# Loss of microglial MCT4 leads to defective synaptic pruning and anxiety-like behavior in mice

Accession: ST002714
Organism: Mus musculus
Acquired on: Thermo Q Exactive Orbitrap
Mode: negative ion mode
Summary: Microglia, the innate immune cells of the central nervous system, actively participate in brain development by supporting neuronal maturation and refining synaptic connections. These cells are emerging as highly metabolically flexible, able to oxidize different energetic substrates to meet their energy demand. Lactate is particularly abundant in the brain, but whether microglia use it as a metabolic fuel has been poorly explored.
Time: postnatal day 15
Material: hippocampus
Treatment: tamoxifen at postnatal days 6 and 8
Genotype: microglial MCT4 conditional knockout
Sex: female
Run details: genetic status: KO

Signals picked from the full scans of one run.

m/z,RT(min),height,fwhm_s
130.050,3.75,1.8e4,24
244.982,3.75,1.7e4,3
787.596,3.75,1.6e4,4
219.175,3.75,1.6e4,3
299.150,3.75,1.5e4,3
125.023,3.75,1.5e4,3
269.103,3.75,1.4e4,2
313.129,3.75,1.4e4,3
219.087,3.75,1.4e4,2
189.039,3.75,1.3e4,2
153.091,3.75,1.2e4,3
389.182,3.75,1.2e4,2
123.044,3.75,1.1e4,2
303.145,3.75,1.0e4,2
167.070,3.75,1.0e4,3
259.118,3.76,6.1e4,3
277.051,3.76,5.7e4,3
130.956,3.76,4.7e4,2
243.123,3.76,4.4e4,3
199.097,3.76,3.9e4,3
153.867,3.76,3.1e4,2
257.139,3.76,3.0e4,5
287.150,3.76,1.7e4,3
245.139,3.76,1.3e4,2
100.932,3.76,9.4e4,2
112.984,3.76,9.1e4,2
144.922,3.76,7.4e4,2
285.083,3.76,7.1e4,3
116.971,3.76,7.0e4,2
192.958,3.76,6.9e4,2
211.928,3.76,6.2e4,2
130.943,3.76,6.0e4,2
132.866,3.76,5.8e4,2
103.039,3.76,5.4e4,4
188.971,3.76,4.4e4,2
196.024,3.76,3.8e4,3
92.926,3.76,2.7e4,2
94.924,3.76,2.3e4,2
301.165,3.76,1.6e4,2
215.128,3.77,6.7e4,2
